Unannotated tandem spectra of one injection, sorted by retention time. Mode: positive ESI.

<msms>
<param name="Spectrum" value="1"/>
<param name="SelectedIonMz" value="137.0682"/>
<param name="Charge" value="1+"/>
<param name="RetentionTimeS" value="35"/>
<m_z>62.9819 67.0794 88.9975 90.9475 104.9923 137.0687</m_z>
<y>48.7 3.5 7.3 8.7 100.0 71.0</y>
</msms>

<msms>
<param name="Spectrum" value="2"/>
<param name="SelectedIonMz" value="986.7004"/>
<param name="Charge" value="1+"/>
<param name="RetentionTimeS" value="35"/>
<m_z>80.9479 82.9449 90.9766 96.9218 98.9190 106.9505 112.8956 114.8929 122.9246 158.9640 206.8934 208.8913 216.9224 218.9198 224.8663 226.9507 232.8967 234.8933 248.8700 256.8206 258.8179 264.8509 266.8485 270.7977 274.7914 334.8359 392.7947 402.8223</m_z>
<y>32.9 11.0 26.7 71.4 31.8 5.5 100.0 36.2 4.8 14.6 13.6 13.4 66.0 23.3 8.0 24.7 16.6 9.5 4.6 5.5 3.8 4.8 21.2 4.0 4.1 4.8 13.6 5.6</y>
</msms>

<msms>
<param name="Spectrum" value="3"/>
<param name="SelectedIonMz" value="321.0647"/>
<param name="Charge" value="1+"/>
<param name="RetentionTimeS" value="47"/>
<m_z>142.0494 149.0122 154.9819 164.9847 172.9923 199.0078 211.0078 220.0597 228.0221 228.9767 229.0182 237.0868 246.9789 285.1078</m_z>
<y>5.3 5.7 3.7 7.7 3.7 15.8 16.0 3.1 4.6 30.7 100.0 5.7 32.1 6.4</y>
</msms>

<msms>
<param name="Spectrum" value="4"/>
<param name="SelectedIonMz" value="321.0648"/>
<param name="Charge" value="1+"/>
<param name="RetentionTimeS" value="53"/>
<m_z>149.0124 154.9818 164.9845 199.0079 211.0081 228.0215 228.9761 229.0182 246.9786</m_z>
<y>5.8 4.7 5.4 14.7 14.6 6.8 30.2 100.0 41.3</y>
</msms>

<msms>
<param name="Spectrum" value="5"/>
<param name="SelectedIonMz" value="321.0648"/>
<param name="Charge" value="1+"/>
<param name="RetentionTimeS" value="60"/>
<m_z>149.0124 172.9921 199.0083 211.0079 228.0229 228.9710 229.0183 246.9788</m_z>
<y>5.1 3.8 14.1 15.6 4.2 26.7 100.0 37.9</y>
</msms>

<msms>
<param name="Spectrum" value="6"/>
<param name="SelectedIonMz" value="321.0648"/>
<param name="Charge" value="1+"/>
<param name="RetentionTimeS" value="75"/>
<m_z>129.0185 149.0124 172.9919 199.0081 211.0079 228.9714 229.0183 246.9788 275.0699</m_z>
<y>6.4 7.2 3.0 11.4 9.8 35.4 100.0 50.9 5.6</y>
</msms>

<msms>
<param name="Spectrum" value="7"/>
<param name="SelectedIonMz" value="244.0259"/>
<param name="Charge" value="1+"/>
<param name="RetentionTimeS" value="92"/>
<m_z>97.0284 130.0494 146.9744 164.9844 198.1126 202.9997 221.0104 244.0264</m_z>
<y>4.7 4.4 3.0 16.6 5.5 13.6 100.0 3.5</y>
</msms>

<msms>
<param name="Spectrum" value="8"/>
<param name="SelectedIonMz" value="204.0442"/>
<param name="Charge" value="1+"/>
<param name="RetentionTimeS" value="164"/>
<m_z>86.0964 121.9577 133.0076 139.9820 145.0075 145.0642 151.0182 162.0307 163.0178 181.0286</m_z>
<y>9.1 9.8 4.7 3.5 35.5 3.0 9.6 3.9 100.0 44.7</y>
</msms>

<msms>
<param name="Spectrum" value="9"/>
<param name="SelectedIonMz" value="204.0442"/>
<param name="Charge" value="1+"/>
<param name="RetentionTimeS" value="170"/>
<m_z>121.9578 133.0075 139.9820 145.0075 151.0181 162.0303 163.0179 181.0285</m_z>
<y>9.8 4.4 5.2 34.4 9.1 3.4 100.0 42.8</y>
</msms>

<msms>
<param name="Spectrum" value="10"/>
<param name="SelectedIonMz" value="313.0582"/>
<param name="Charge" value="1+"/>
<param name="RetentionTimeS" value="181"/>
<m_z>149.0122 211.0181 217.0493 221.0121 239.0222 253.0275 255.9905 257.0326 275.0433 278.1007 295.0484 313.0581</m_z>
<y>13.2 6.4 15.7 9.3 100.0 11.0 4.9 80.4 4.2 3.8 5.8 14.2</y>
</msms>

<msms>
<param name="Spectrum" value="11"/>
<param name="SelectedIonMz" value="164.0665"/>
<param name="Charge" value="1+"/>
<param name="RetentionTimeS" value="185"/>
<m_z>82.0137 100.0242 105.0335 115.0866 118.0348 121.9578 123.0400 123.9547 131.0014 132.0493 139.9820 141.0506 145.0074 149.0119</m_z>
<y>20.4 100.0 10.6 22.0 35.0 14.8 11.9 9.2 4.3 3.6 3.6 3.9 3.1 11.4</y>
</msms>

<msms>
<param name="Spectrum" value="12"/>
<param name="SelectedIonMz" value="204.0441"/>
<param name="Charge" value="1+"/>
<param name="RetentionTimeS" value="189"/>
<m_z>121.9578 133.0074 139.9819 145.0075 151.0180 158.1175 162.0304 163.0178 181.0286</m_z>
<y>13.4 4.6 5.5 30.9 8.3 4.0 3.7 100.0 43.0</y>
</msms>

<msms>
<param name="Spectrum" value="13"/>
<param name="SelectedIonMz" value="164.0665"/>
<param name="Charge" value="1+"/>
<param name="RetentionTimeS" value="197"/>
<m_z>82.0137 100.0242 105.0334 115.0865 118.0348 121.9577 123.0401 123.9547 131.0014 132.0492 139.9822 141.0507 149.0121</m_z>
<y>18.7 100.0 10.5 20.4 33.4 11.2 11.7 8.4 3.4 3.2 4.3 4.0 10.7</y>
</msms>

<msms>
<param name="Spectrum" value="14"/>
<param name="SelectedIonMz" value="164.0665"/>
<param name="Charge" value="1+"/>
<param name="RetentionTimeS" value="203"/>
<m_z>82.0137 100.0242 105.0334 115.0865 118.0348 121.9578 123.0401 123.9548 131.0015 132.0492 141.0507 149.0121</m_z>
<y>19.7 100.0 9.8 24.8 36.2 11.0 11.3 7.2 5.1 3.7 6.0 12.4</y>
</msms>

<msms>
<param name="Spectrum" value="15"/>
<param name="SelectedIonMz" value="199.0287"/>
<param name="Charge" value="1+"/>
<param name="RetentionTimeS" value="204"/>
<m_z>74.0964 97.0075 100.0756 106.9919 115.9640 125.0024 125.0598 128.9509 146.9610 148.0188 158.0028 176.0132</m_z>
<y>14.5 7.3 4.2 45.1 8.8 100.0 4.0 3.6 3.0 4.9 78.8 32.0</y>
</msms>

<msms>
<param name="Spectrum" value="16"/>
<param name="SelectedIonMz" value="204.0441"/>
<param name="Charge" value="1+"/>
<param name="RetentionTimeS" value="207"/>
<m_z>86.0963 121.9578 133.0073 139.9818 145.0074 151.0179 158.1176 162.0305 163.0177 181.0285</m_z>
<y>4.7 16.6 4.5 6.1 31.6 8.5 7.7 4.2 100.0 45.4</y>
</msms>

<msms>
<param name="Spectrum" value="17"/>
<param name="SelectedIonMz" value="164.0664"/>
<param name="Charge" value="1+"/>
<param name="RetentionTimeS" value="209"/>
<m_z>82.0137 100.0242 105.0335 115.0866 118.0348 121.9577 123.0401 123.9547 131.0014 141.0506 149.0119 164.0690</m_z>
<y>19.1 100.0 7.5 17.8 32.2 10.6 13.2 6.8 3.5 5.3 8.5 3.4</y>
</msms>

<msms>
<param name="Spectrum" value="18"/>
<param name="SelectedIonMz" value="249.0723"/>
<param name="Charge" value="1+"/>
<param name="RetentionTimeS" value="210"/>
<m_z>67.9703 68.8814 104.9578 130.8313 131.0018 149.0123 162.0916 166.9781 167.0222 176.0438 176.1285 180.1034 184.9889 193.0760 224.9890 231.0557 249.0715</m_z>
<y>6.2 6.3 8.0 7.7 39.4 99.7 8.1 52.0 9.0 15.8 16.6 9.6 100.0 36.3 9.6 9.7 19.5</y>
</msms>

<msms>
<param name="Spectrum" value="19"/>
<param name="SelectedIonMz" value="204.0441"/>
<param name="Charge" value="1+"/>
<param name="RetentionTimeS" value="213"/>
<m_z>121.9577 133.0074 139.9818 145.0075 151.0182 162.0309 163.0178 181.0286 186.0338</m_z>
<y>16.0 4.6 5.8 30.4 8.9 4.1 100.0 48.7 3.0</y>
</msms>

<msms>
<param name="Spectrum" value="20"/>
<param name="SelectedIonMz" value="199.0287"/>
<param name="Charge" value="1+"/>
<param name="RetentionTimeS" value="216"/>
<m_z>74.0964 97.0076 100.0756 106.9919 115.9639 125.0025 128.9508 130.0079 148.0180 158.0028 176.0133</m_z>
<y>12.7 8.4 3.4 47.1 8.3 100.0 4.4 3.4 4.6 87.1 33.7</y>
</msms>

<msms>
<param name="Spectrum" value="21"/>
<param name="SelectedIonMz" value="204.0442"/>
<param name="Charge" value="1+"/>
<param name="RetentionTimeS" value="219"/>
<m_z>121.9579 133.0073 139.9819 145.0076 151.0182 162.0306 163.0178 181.0286 186.0339</m_z>
<y>17.0 4.3 6.2 35.5 9.2 4.5 100.0 48.6 3.8</y>
</msms>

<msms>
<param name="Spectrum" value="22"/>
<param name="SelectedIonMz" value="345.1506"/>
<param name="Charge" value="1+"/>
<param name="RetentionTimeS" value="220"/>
<m_z>86.0964 102.0913 137.0594 161.0591 177.0074 183.0997 200.9135 203.0699 221.0594 248.1064 253.0855 267.1022 274.1228 277.0848 285.1116 286.1227 303.0497 303.1462 304.1409 306.8163 309.1125 326.0195 327.1222 345.1512</m_z>
<y>1.9 1.8 5.6 1.9 1.7 2.7 1.3 4.6 1.3 8.1 12.5 2.4 17.3 1.7 37.8 17.7 1.7 2.1 2.3 1.5 1.9 1.6 6.1 100.0</y>
</msms>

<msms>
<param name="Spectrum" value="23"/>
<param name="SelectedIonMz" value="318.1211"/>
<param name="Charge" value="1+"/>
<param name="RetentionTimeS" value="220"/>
<m_z>218.1072 244.0855 262.0959 280.1056 285.1116 318.1210</m_z>
<y>9.2 55.6 100.0 3.0 3.1 16.2</y>
</msms>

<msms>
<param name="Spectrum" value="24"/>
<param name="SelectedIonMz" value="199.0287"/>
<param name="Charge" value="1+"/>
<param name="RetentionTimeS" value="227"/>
<m_z>74.0964 97.0074 100.0756 106.9919 115.9641 125.0024 128.9503 130.0079 148.0182 158.0028 176.0132</m_z>
<y>12.9 9.7 4.7 46.8 9.5 100.0 4.2 4.8 5.2 85.6 29.9</y>
</msms>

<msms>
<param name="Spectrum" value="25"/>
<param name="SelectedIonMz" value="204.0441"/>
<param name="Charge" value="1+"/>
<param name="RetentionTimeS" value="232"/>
<m_z>121.9578 133.0075 139.9819 145.0075 151.0181 162.0304 163.0177 181.0285 204.0439</m_z>
<y>21.1 4.5 5.3 33.9 8.5 5.0 100.0 46.0 3.0</y>
</msms>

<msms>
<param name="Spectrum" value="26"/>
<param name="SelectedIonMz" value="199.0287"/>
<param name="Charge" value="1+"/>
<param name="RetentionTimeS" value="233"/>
<m_z>74.0964 97.0075 100.0756 106.9919 115.9641 125.0025 128.9506 130.0077 146.9611 148.0181 158.0028 176.0132</m_z>
<y>10.3 9.3 3.0 52.5 8.2 100.0 6.1 4.5 3.2 5.1 86.4 31.3</y>
</msms>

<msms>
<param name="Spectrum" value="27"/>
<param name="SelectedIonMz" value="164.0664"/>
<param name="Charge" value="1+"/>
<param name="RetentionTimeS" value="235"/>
<m_z>82.0137 100.0242 105.0334 115.0865 118.0348 121.9578 123.0402 123.9546 131.0014 141.0506 149.0120</m_z>
<y>20.7 100.0 7.5 17.9 34.2 9.6 12.7 6.4 3.2 5.2 9.2</y>
</msms>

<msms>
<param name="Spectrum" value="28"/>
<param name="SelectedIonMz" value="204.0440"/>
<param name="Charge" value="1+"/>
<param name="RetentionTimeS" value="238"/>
<m_z>121.9578 133.0076 139.9682 139.9817 145.0075 151.0180 162.0311 163.0176 181.0286</m_z>
<y>20.9 4.3 3.9 6.7 34.9 9.0 4.6 100.0 47.1</y>
</msms>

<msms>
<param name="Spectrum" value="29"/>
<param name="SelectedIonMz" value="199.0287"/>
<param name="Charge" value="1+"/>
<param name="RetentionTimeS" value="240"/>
<m_z>74.0964 97.0076 106.9919 115.9641 125.0024 128.9509 130.0078 148.0183 158.0027 176.0133</m_z>
<y>9.9 10.1 49.9 9.8 100.0 3.9 5.3 5.0 87.2 33.1</y>
</msms>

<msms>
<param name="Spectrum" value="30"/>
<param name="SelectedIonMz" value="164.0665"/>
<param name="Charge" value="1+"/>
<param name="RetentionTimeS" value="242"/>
<m_z>82.0137 100.0242 105.0334 115.0865 118.0348 121.9578 123.0400 123.9548 131.0015 141.0508 149.0121</m_z>
<y>20.1 100.0 7.1 17.6 32.5 8.0 11.4 6.5 3.5 4.9 8.5</y>
</msms>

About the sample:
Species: Varecia variegata
Mass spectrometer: Q Exactive
This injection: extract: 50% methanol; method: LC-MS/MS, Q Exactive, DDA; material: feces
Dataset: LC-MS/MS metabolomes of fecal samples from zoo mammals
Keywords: Feces
Repository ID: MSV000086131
